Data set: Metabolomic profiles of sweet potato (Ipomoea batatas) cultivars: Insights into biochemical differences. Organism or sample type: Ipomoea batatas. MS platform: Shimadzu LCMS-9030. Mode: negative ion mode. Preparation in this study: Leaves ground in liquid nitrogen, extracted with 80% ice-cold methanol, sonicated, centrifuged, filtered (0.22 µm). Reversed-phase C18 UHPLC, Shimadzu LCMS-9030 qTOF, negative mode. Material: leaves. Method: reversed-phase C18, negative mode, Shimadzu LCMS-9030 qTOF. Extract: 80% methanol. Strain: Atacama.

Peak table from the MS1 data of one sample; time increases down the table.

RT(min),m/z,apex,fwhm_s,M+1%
7.28,445.5988,1.3e3,1,-
7.29,447.1310,2.7e3,2,-
7.29,578.2182,2.1e3,8,-
7.29,450.0688,2.1e3,14,-
7.29,446.3363,1.6e3,2,-
7.29,446.9811,1.6e3,2,-
7.29,940.5720,1.0e3,5,-
7.29,481.3251,9.8e2,5,-
7.29,450.0045,1.6e3,13,-
7.29,532.1783,1.3e3,8,-
7.29,449.5991,3.4e3,11,42
7.29,449.6310,3.1e3,13,-
7.29,449.1427,3.0e3,5,-
7.29,574.1158,2.6e3,14,35
7.29,449.5171,2.0e3,13,-
7.29,448.9644,1.9e3,9,-
7.29,445.2988,1.8e3,8,-
7.29,450.9851,1.2e3,13,-
7.29,450.1963,1.1e3,14,-
7.29,446.0196,1.1e3,3,-
7.30,448.8875,3.1e3,13,-
7.30,445.3164,2.0e3,3,-
7.30,639.3692,1.8e3,6,38
7.30,967.5903,1.7e3,3,-
7.30,450.6171,1.5e3,13,-
7.30,444.9182,1.3e3,3,-
7.30,446.8037,1.2e3,2,-
7.30,583.1211,1.1e3,3,-
7.30,564.1721,2.1e3,9,31
7.30,421.8295,2.0e3,1,-
7.30,450.1035,2.0e3,12,45
7.30,451.2563,1.8e3,13,45
7.30,446.6077,1.7e3,2,-
7.30,927.5012,1.6e3,10,-
7.30,444.9775,1.3e3,2,-
7.30,422.9867,1.0e3,15,-
7.31,448.4650,3.0e3,8,-
7.31,808.4017,2.4e3,6,-
7.31,547.2452,2.2e3,7,47
7.31,449.7785,1.8e3,10,-
7.31,255.1759,1.8e3,4,-
7.31,444.1068,1.7e3,2,-
7.31,503.2188,1.4e3,4,-
7.31,483.3361,1.4e3,3,-
7.31,446.4170,1.4e3,3,-
7.31,450.6968,1.1e3,11,-
7.31,451.4519,1.0e3,12,-
7.31,443.9708,1.9e3,2,-
7.31,450.0355,1.8e3,14,-
7.31,445.1764,1.7e3,4,-
7.31,379.1468,1.7e3,6,-
7.31,253.2178,1.4e3,10,-
7.31,896.6208,1.4e3,3,-
7.31,422.7929,1.3e3,5,-
7.31,963.3827,1.1e3,15,-
7.31,451.4231,9.9e2,13,-
7.32,449.5665,2.0e3,13,-
7.32,449.5439,1.8e3,11,-
7.32,446.1621,1.6e3,2,-
7.32,450.6437,1.5e3,13,-
7.32,445.7762,1.5e3,2,-
7.32,451.0540,1.4e3,13,-
7.32,450.5904,1.4e3,14,-
7.32,451.0214,1.3e3,13,-
7.32,451.5611,1.2e3,13,67
7.32,449.6907,3.1e3,11,-
7.32,446.1840,1.9e3,3,-
7.32,449.9760,1.6e3,9,-
7.32,920.5045,1.4e3,12,-
7.32,451.4841,1.3e3,9,-
7.32,445.0845,1.3e3,3,-
7.32,444.3197,1.1e3,2,-
7.32,216.8539,1.1e3,4,-
7.32,449.2241,3.0e3,13,-
7.32,504.1597,2.6e3,12,-
7.32,277.2176,1.9e3,7,-
7.32,445.9062,1.9e3,2,-
7.32,609.0983,1.7e3,12,-
7.32,483.2097,1.4e3,3,-
7.32,445.4615,1.4e3,3,-
7.32,450.5394,1.3e3,12,57
7.32,449.4894,1.2e3,10,-
7.32,443.7192,1.1e3,3,-
7.32,446.0647,1.0e3,1,-
7.32,444.9885,1.0e3,4,-
7.33,563.1718,2.3e3,16,-
7.33,449.8046,1.9e3,11,113
7.33,551.1785,1.8e3,16,-
7.33,184.9776,1.6e3,3,-
7.33,445.6624,1.4e3,2,-
7.33,809.4044,1.4e3,6,-
7.33,449.7574,1.4e3,3,-
7.33,444.1909,1.1e3,2,-
7.33,185.0220,4.0e3,9,-
7.33,952.4216,2.2e3,9,-
7.33,422.7033,2.0e3,2,-
7.33,449.7405,1.8e3,5,-
7.33,547.0972,1.6e3,1,-
7.33,483.3399,1.2e3,4,-
7.33,444.9026,1.1e3,3,-
7.33,375.1491,1.0e3,6,-
7.34,425.2694,1.3e3,5,-
7.34,451.0821,1.2e3,14,-
7.34,505.1623,1.0e3,12,-
7.34,449.0549,3.3e3,13,-
7.34,587.1712,2.3e3,20,-
7.34,445.0196,2.3e3,3,102
7.34,445.5153,1.8e3,2,-
7.34,551.2168,1.4e3,9,-
7.34,446.0971,1.4e3,3,-
7.34,445.1907,1.4e3,2,-
7.34,584.2313,1.2e3,15,-
7.34,445.7392,1.2e3,1,-
7.34,450.7259,1.0e3,9,-
7.35,448.8573,3.3e3,14,43
7.35,547.1060,2.5e3,2,-
7.35,447.0031,1.8e3,3,-
7.35,517.2460,1.8e3,17,-
7.35,445.4959,1.6e3,2,-
7.35,421.8111,1.5e3,3,-
7.35,449.9050,1.5e3,11,-
7.35,450.1713,1.5e3,13,67
7.35,953.4252,1.4e3,10,-
7.35,450.4699,1.2e3,14,-
7.35,451.2783,9.8e2,4,-
7.35,399.1177,9.7e2,7,-
7.35,595.1842,2.0e3,19,-
7.35,653.3027,1.5e3,5,-
7.35,443.8944,1.3e3,5,-
7.35,444.3466,1.2e3,3,-
7.35,450.5182,1.2e3,4,-
7.35,184.9811,1.2e3,6,-
7.35,381.2323,1.1e3,8,-
7.35,638.3661,3.4e3,7,-
7.35,445.3239,1.7e3,4,-
7.35,406.1463,1.5e3,14,-
7.35,338.2708,1.1e3,5,-
7.36,447.0774,2.0e3,2,-
7.36,444.2644,1.5e3,1,-
7.36,445.0550,1.4e3,5,-
7.36,445.8700,1.4e3,3,-
7.36,444.3088,1.2e3,3,-
7.36,445.2754,1.0e3,3,-
7.36,464.1518,2.2e3,7,-
7.36,447.1292,1.9e3,2,-
7.36,421.7339,1.9e3,4,-
7.36,448.4880,1.4e3,5,-
7.36,445.0786,1.4e3,1,-
7.36,507.2097,1.1e3,10,-
7.36,446.7665,1.1e3,2,-
7.36,984.4045,1.0e3,8,-
7.36,593.1799,1.0e3,20,-
7.36,444.4023,9.7e2,2,-
7.37,506.3261,3.8e3,7,37
7.37,505.2110,3.0e3,19,-
7.37,985.4825,1.9e3,12,54
7.37,540.3320,1.7e3,7,-
7.37,421.6631,1.5e3,2,-
7.37,421.8349,1.3e3,2,-
7.37,447.0440,1.3e3,1,-
7.37,444.9645,1.2e3,2,-
7.37,547.7308,1.2e3,2,-
7.37,445.4416,1.2e3,2,-
7.37,445.4009,1.1e3,2,-
7.37,583.2275,4.2e3,13,-
7.37,991.4235,1.9e3,4,-
7.37,564.1650,1.8e3,8,-
7.38,447.1007,3.4e3,2,-
7.38,421.7032,2.3e3,3,-
7.38,447.4687,2.0e3,12,-
7.38,422.5906,1.6e3,5,-
7.38,647.1057,1.2e3,5,-
7.38,590.1830,1.2e3,11,-
7.38,446.7761,1.0e3,3,-
7.38,572.1179,3.9e3,14,28
7.38,857.4978,2.0e3,13,-
7.38,446.2094,1.2e3,3,-
7.38,964.4185,1.1e3,5,-
7.39,546.2333,2.8e3,18,-
7.39,447.1108,2.2e3,3,-
7.39,445.4580,1.6e3,1,-
7.39,617.1667,1.3e3,18,-
7.39,549.2486,1.1e3,6,-
7.39,506.2144,1.1e3,17,-
7.39,446.3509,1.6e3,1,-
7.39,967.5872,1.6e3,5,-
7.39,446.9723,9.8e2,1,-
7.39,883.5131,3.9e3,10,-
7.39,592.1767,2.4e3,20,-
7.40,615.1664,3.1e3,14,-
7.40,447.0112,1.4e3,2,-
7.40,449.9615,1.3e3,5,-
7.40,445.5725,1.3e3,2,-
7.40,447.0379,1.0e3,3,-
7.40,601.1868,1.5e3,13,-
7.40,445.1959,1.3e3,2,-
7.40,445.6333,1.2e3,3,-
7.40,421.9441,1.1e3,1,-
7.40,896.6082,1.0e3,5,-
7.41,447.0921,2.1e3,2,-
7.41,445.0175,1.1e3,2,-
7.41,578.1973,1.1e3,4,-
7.41,884.5164,2.2e3,10,-
7.41,445.6588,1.6e3,3,-
7.41,524.1681,1.1e3,13,-
7.41,153.8684,1.0e3,9,-
7.41,542.1353,2.0e3,10,39
7.41,421.8127,1.5e3,2,-
7.41,422.6328,1.4e3,15,-
7.41,964.4076,1.2e3,1,-
7.41,421.5652,1.0e3,1,100
7.42,449.7471,2.3e3,3,-
7.42,519.1679,1.9e3,14,-
7.42,548.1003,1.6e3,6,-
7.42,858.5008,1.1e3,9,-
7.42,446.7167,1.1e3,2,-
7.42,960.4711,9.8e2,8,-
7.43,445.4556,1.0e3,1,-
7.43,562.1646,2.3e3,15,-
7.43,445.0953,1.3e3,2,-
7.43,421.7454,2.2e3,4,-
7.43,422.6090,2.1e3,3,-
7.43,964.4171,1.4e3,2,-
7.44,909.5286,1.6e3,5,58
7.44,546.1018,1.5e3,14,-
7.44,991.4079,1.4e3,4,-
7.44,421.6710,2.2e3,7,42
7.44,582.0789,1.8e3,15,-
7.44,905.4949,1.8e3,6,-
7.44,422.6805,1.7e3,7,57
7.44,422.4864,1.2e3,8,-
7.45,561.1939,1.9e3,7,-
7.45,584.0764,1.9e3,14,-
7.45,421.6406,1.5e3,2,46
7.45,421.5929,1.5e3,4,-
7.45,421.5397,1.2e3,5,-
7.45,495.2740,2.5e3,8,-
7.45,866.4678,2.0e3,8,41
7.45,422.7323,1.5e3,14,59
7.45,422.6588,1.4e3,6,-
7.45,421.6254,9.8e2,4,-
7.45,422.0521,1.6e3,3,-
7.45,449.5972,1.5e3,3,-
7.45,447.0964,1.4e3,2,-
7.45,421.5655,1.3e3,3,-
7.45,422.7611,1.3e3,14,71
7.45,589.1516,1.2e3,8,-
7.45,422.8234,1.0e3,9,-
7.45,423.6000,9.7e2,4,75
7.46,447.6381,3.0e3,4,-
7.46,463.2739,1.5e3,11,-
7.46,425.2568,1.2e3,1,-
7.47,490.2284,3.0e3,16,-
7.47,447.4659,1.5e3,2,-
7.47,561.1552,1.4e3,9,-
7.47,422.5630,1.4e3,9,-
7.47,422.5357,1.3e3,10,-
7.47,942.5868,4.0e3,9,-
7.47,421.5791,1.5e3,1,-
7.47,959.4676,1.5e3,13,-
7.47,422.4605,1.3e3,11,-
7.47,520.2176,1.2e3,9,-
7.47,422.1738,1.1e3,2,-
7.48,503.2178,1.6e3,3,-
7.49,367.2860,2.5e3,6,-
7.49,568.3539,1.2e3,8,-
7.49,943.5904,2.4e3,8,-
7.49,447.7607,1.7e3,1,-
7.49,445.2790,1.2e3,2,-
7.49,447.7768,2.9e3,3,-
7.49,447.8927,2.7e3,1,-
7.49,503.2314,1.7e3,1,-
7.49,822.5381,1.2e3,11,-
7.50,447.2049,2.4e3,2,-
7.50,575.1722,1.0e3,12,-
7.50,879.4105,1.6e3,10,-
7.50,556.3190,1.5e3,8,-
7.50,422.0531,1.1e3,2,-
7.50,569.1636,1.3e3,5,-
7.50,421.5886,1.2e3,2,-
7.50,421.1871,1.1e3,2,-
7.51,421.7286,1.2e3,2,-
7.51,421.6861,1.9e3,1,-
7.51,448.9400,9.8e2,3,-
7.51,497.2894,9.8e2,7,-
7.52,567.2103,2.4e3,22,-
7.52,503.2197,1.4e3,3,-
7.52,541.1956,1.4e3,10,-
7.52,638.2781,1.3e3,8,-
7.52,618.3188,9.7e2,8,-
7.52,447.8259,1.8e3,2,-
7.52,479.1959,1.5e3,11,-
7.53,421.6752,1.2e3,2,-
7.53,421.6106,1.2e3,3,-
7.53,651.2157,1.1e3,21,-
7.53,448.3896,1.1e3,3,-
7.54,557.2121,2.1e3,12,-
7.54,367.2653,2.1e3,7,38
7.54,841.5168,1.1e3,18,-
7.55,421.7143,1.2e3,4,-
7.55,423.7642,1.0e3,2,-
7.55,447.1866,1.1e3,2,-
7.55,423.5181,1.0e3,2,-
7.55,447.8049,1.9e3,1,-
7.55,421.8056,1.8e3,3,-
7.55,423.5724,1.2e3,1,41
7.55,424.0292,1.0e3,1,-
7.56,893.4937,3.7e3,5,-
7.56,447.8557,1.3e3,1,-
7.56,845.4969,3.1e3,4,44
7.56,867.4795,2.4e3,4,-
7.56,872.5126,2.1e3,4,34
7.56,944.6024,1.6e3,4,50
7.56,504.3104,1.4e3,8,-
7.56,423.7671,1.1e3,3,-
7.57,847.5122,2.0e3,3,51
7.57,423.8718,1.7e3,2,-
7.57,422.1347,1.4e3,2,-
7.57,894.4981,1.7e3,5,-
7.57,421.6716,1.5e3,2,-
7.57,421.3854,1.3e3,4,-
7.57,683.2601,1.1e3,17,-
7.58,447.7793,1.4e3,1,-
7.58,423.7142,1.2e3,3,-
7.58,521.2298,2.4e3,13,-
7.58,843.5313,1.6e3,58,-
7.58,424.7512,1.4e3,2,-
7.58,868.4825,1.2e3,5,-
7.58,421.6140,9.7e2,1,-
7.58,255.2333,3.0e3,8,-
7.58,542.1514,1.8e3,3,32
7.58,543.2118,1.6e3,11,-
7.58,636.2568,1.4e3,5,-
7.59,564.1789,1.7e3,12,45
7.59,423.6878,1.5e3,4,-
7.59,424.6275,1.1e3,3,-
7.59,424.6512,1.0e3,6,-
7.59,635.2536,2.3e3,6,-
7.59,426.2611,1.9e3,9,-
7.59,423.7927,1.4e3,1,-
7.60,423.9146,1.9e3,3,-
7.60,481.2112,1.9e3,12,-
7.60,447.4044,1.2e3,5,-
7.60,424.7243,1.1e3,5,-
7.60,401.1328,1.1e3,6,-
7.60,568.1742,1.3e3,13,-
7.60,409.1646,1.1e3,8,-
7.60,591.1577,1.1e3,5,-
7.60,136.8916,2.8e3,8,-
7.60,423.7077,1.3e3,1,-
7.60,973.4790,1.1e3,5,-
7.60,146.9232,1.0e3,8,-
7.61,400.1309,3.9e3,5,-
7.61,653.3029,3.0e3,8,42
7.61,192.9288,1.5e3,7,-
7.61,447.6282,1.4e3,2,-
7.61,813.5047,9.7e2,3,-
7.61,423.8872,1.5e3,2,-
7.62,492.2436,3.6e3,11,-
7.62,423.7661,2.4e3,2,-
7.62,717.3781,1.1e3,7,-
7.62,700.4037,1.6e3,7,-
7.62,474.2709,1.6e3,5,-
7.62,408.1617,2.8e3,8,-
7.62,353.1432,1.3e3,6,-
7.62,513.3209,1.1e3,4,-
7.63,559.2281,3.2e3,10,-
7.63,812.5017,2.1e3,11,-
7.63,423.5562,1.6e3,2,-
7.63,396.8920,1.3e3,7,-
7.63,377.1643,1.1e3,5,-
7.63,473.2686,4.2e3,10,-
7.64,559.3142,1.3e3,17,-
7.64,651.2472,1.7e3,5,41
7.64,423.9567,1.1e3,1,-
7.64,701.4060,9.7e2,7,-
7.65,135.8947,1.0e3,8,-
7.65,560.2314,1.0e3,9,-
7.66,381.2809,1.4e3,6,-
7.66,423.6031,1.8e3,2,-
7.67,200.8588,1.3e3,26,-
7.67,473.3074,2.6e3,4,-
7.67,627.2156,1.4e3,9,-
7.68,321.2116,1.4e3,6,-
7.68,583.3170,1.1e3,12,-
7.68,577.1871,1.2e3,12,-
7.68,474.3112,1.1e3,3,-
7.69,721.3681,1.1e3,17,-
7.70,423.4004,1.4e3,12,-
7.71,381.3010,1.9e3,4,-
7.71,592.3641,9.8e2,9,-
7.72,663.2904,1.6e3,24,-
7.73,255.1780,1.9e3,3,-
7.74,449.7995,1.2e3,2,-
7.74,452.2756,1.6e3,1,-
7.74,569.2269,1.9e3,13,-
7.75,873.5281,1.7e3,4,49
7.75,597.1991,1.1e3,6,-
7.75,607.2577,1.8e3,6,45
7.75,450.7377,1.0e3,4,-
